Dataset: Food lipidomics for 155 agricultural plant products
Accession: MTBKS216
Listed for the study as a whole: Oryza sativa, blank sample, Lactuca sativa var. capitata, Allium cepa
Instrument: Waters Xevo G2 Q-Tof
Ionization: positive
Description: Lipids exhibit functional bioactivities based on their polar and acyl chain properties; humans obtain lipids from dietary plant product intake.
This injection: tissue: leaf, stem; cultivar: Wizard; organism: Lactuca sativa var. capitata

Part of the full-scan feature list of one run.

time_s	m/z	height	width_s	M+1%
587	712.501	1.0e3	8	-
587	1064.934	5.1e2	3	-
588	982.880	8.3e2	2	-
588	1105.898	3.1e2	5	-
588	893.544	7.7e2	8	-
588	983.901	5.6e2	3	-
588	872.590	4.5e2	2	-
588	729.984	3.1e2	2	-
588	170.127	1.0e3	7	-
589	871.565	9.9e2	8	-
589	714.505	1.1e3	5	-
589	808.816	7.3e2	1	73
589	1111.733	5.5e2	1	-
589	713.522	4.4e2	2	-
589	691.494	3.1e2	3	-
589	649.683	4.2e2	2	-
589	1062.893	7.5e2	2	-
589	782.561	4.1e2	1	-
589	667.730	4.0e2	2	-
589	425.792	3.7e2	2	-
589	688.502	3.7e2	7	-
590	1023.905	5.8e2	1	-
590	1429.947	3.2e2	2	-
590	338.333	5.4e2	1	-
590	638.679	4.8e2	2	-
590	1121.927	3.5e2	2	-
590	666.710	1.3e3	4	53
590	712.490	7.1e2	11	-
590	392.284	6.6e2	4	-
590	893.568	4.5e2	3	-
590	792.796	3.8e2	3	-
590	892.558	3.4e2	2	-
590	673.484	3.3e2	4	-
590	970.877	3.2e2	3	-
590	125.105	3.1e2	8	-
591	894.543	4.7e2	2	-
591	171.144	3.8e2	6	-
591	873.568	3.5e2	1	-
591	850.852	3.3e2	3	-
591	713.484	5.6e2	2	-
591	1061.895	4.4e2	2	-
591	169.135	3.6e2	2	-
591	791.787	7.2e2	5	-
591	809.800	6.3e2	1	-
591	638.689	4.5e2	2	-
591	1023.885	3.2e2	2	-
591	850.597	3.0e2	2	-
592	807.799	8.6e2	4	-
592	691.525	4.5e2	2	71
592	183.144	4.2e2	6	-
592	894.581	3.7e2	1	-
592	237.112	3.3e2	1	-
592	873.589	3.2e2	2	-
592	169.130	7.8e2	2	-
592	139.118	4.8e2	2	-
592	781.552	4.2e2	2	-
592	958.866	4.0e2	2	-
592	907.504	3.3e2	1	-
592	575.504	3.9e2	2	-
592	147.930	1.0e3	11	-
592	895.547	3.9e2	2	-
593	806.789	6.9e2	1	-
593	695.468	5.3e2	2	-
593	832.830	4.0e2	5	-
593	170.124	7.9e2	2	-
593	715.506	6.1e2	12	-
593	688.489	4.3e2	4	-
593	128.108	3.8e2	1	-
593	847.806	3.2e2	2	-
593	397.382	8.2e2	7	-
593	782.571	6.3e2	4	-
593	713.496	5.4e2	1	-
593	1061.882	4.4e2	1	-
594	758.578	6.2e2	3	54
594	167.033	4.2e2	5	-
594	690.487	3.8e2	3	-
594	849.839	3.1e2	3	-
594	933.880	3.1e2	3	-
594	188.955	1.1e3	5	-
594	398.388	5.7e2	4	-
594	209.081	3.3e2	2	-
594	149.021	8.4e2	10	-
594	872.569	6.1e2	3	-
594	806.805	3.6e2	2	-
594	744.011	3.2e2	5	-
594	392.289	3.2e2	2	-
595	932.865	1.0e3	3	-
595	536.433	7.1e2	2	-
595	1021.861	4.2e2	2	-
595	947.696	3.4e2	1	-
595	149.930	1.2e3	6	-
595	170.128	9.8e2	6	-
595	690.515	8.3e2	4	-
595	900.858	5.5e2	2	-
595	190.946	4.4e2	1	-
595	613.574	3.7e2	1	-
595	973.896	5.1e2	2	-
596	871.574	1.4e3	13	-
596	536.440	1.1e3	8	-
596	279.153	3.2e2	4	-
596	899.829	6.7e2	3	65
597	169.131	8.8e2	7	-
597	715.492	5.7e2	1	-
597	167.029	3.7e2	2	-
597	409.380	3.6e2	4	-
597	279.158	3.6e2	3	-
597	171.145	3.4e2	2	-
597	125.103	3.7e2	1	-
597	892.537	3.5e2	4	-
598	695.458	3.6e2	4	-
598	899.851	5.6e2	2	-
598	780.552	4.6e2	2	-
598	1020.881	5.4e2	3	-
598	691.518	4.3e2	1	-
598	947.689	3.6e2	2	-
598	871.587	9.2e2	3	-
598	713.480	4.5e2	2	-
598	695.485	4.0e2	2	-
598	392.289	3.1e2	2	-
599	188.954	9.0e2	2	-
599	712.507	5.3e2	2	-
599	241.202	4.4e2	2	-
599	697.487	4.4e2	2	-
599	690.720	3.7e2	3	-
599	535.412	3.3e2	2	-
599	1427.970	4.1e2	2	-
599	885.848	4.0e2	4	-
599	756.560	3.8e2	2	-
599	1020.899	3.5e2	3	-
599	338.344	3.4e2	5	-
599	872.570	6.4e2	2	-
599	279.156	4.7e2	3	-
600	893.563	7.2e2	3	-
600	758.564	5.6e2	2	-
600	129.098	3.2e2	5	-
600	884.843	7.8e2	4	-
600	392.282	6.0e2	2	-
600	796.782	5.4e2	2	-
601	155.116	4.4e2	2	-
601	714.504	9.9e2	8	-
601	207.159	4.0e2	4	-
601	691.514	3.2e2	1	-
602	690.710	8.3e2	5	-
602	190.953	6.8e2	2	-
602	713.487	5.8e2	4	-
602	894.547	4.8e2	2	-
602	712.512	4.2e2	2	-
602	171.150	3.7e2	1	-
602	545.516	3.7e2	5	-
602	859.842	5.9e2	3	-
602	758.539	3.8e2	2	-
602	338.337	3.9e2	2	-
602	409.387	3.3e2	2	-
603	149.931	1.4e3	9	-
603	391.291	1.2e3	2	-
603	712.482	1.0e3	3	-
603	1150.868	4.9e2	4	-
603	151.123	4.3e2	3	-
603	688.489	4.2e2	3	-
603	1148.865	4.1e2	2	-
603	171.142	3.9e2	2	-
603	847.807	3.7e2	1	-
603	691.506	3.5e2	1	-
603	697.476	3.4e2	2	-
604	1060.016	1.5e3	2	52
604	190.958	8.5e2	6	-
604	139.119	3.5e2	2	-
604	425.802	4.4e2	1	-
604	712.500	3.9e2	3	-
604	158.157	3.8e2	2	-
605	149.024	7.2e2	5	-
605	985.907	8.5e2	2	31
605	758.565	6.5e2	1	-
605	279.162	3.3e2	2	-
605	188.958	9.1e2	5	-
605	139.124	3.8e2	3	-
605	536.439	9.7e2	2	-
605	1148.875	5.3e2	2	-
605	1251.066	3.1e2	2	-
606	1149.859	5.7e2	4	-
606	710.474	3.1e2	2	-
606	758.574	4.7e2	2	-
606	392.292	5.5e2	2	-
607	985.916	4.8e2	3	-
607	780.548	4.3e2	2	-
607	985.892	5.5e2	3	-
607	129.101	3.7e2	5	-
607	759.554	3.3e2	1	-
607	782.572	3.3e2	1	-
607	715.489	3.1e2	2	-
608	986.880	3.1e2	2	-
608	1062.016	4.6e2	2	-
608	887.845	3.7e2	4	-
608	167.033	4.2e2	2	-
608	872.576	7.7e2	7	-
608	894.546	6.5e2	3	60
608	691.513	3.4e2	4	-
609	183.147	4.3e2	1	-
609	689.500	3.9e2	2	-
609	149.020	6.3e2	2	-
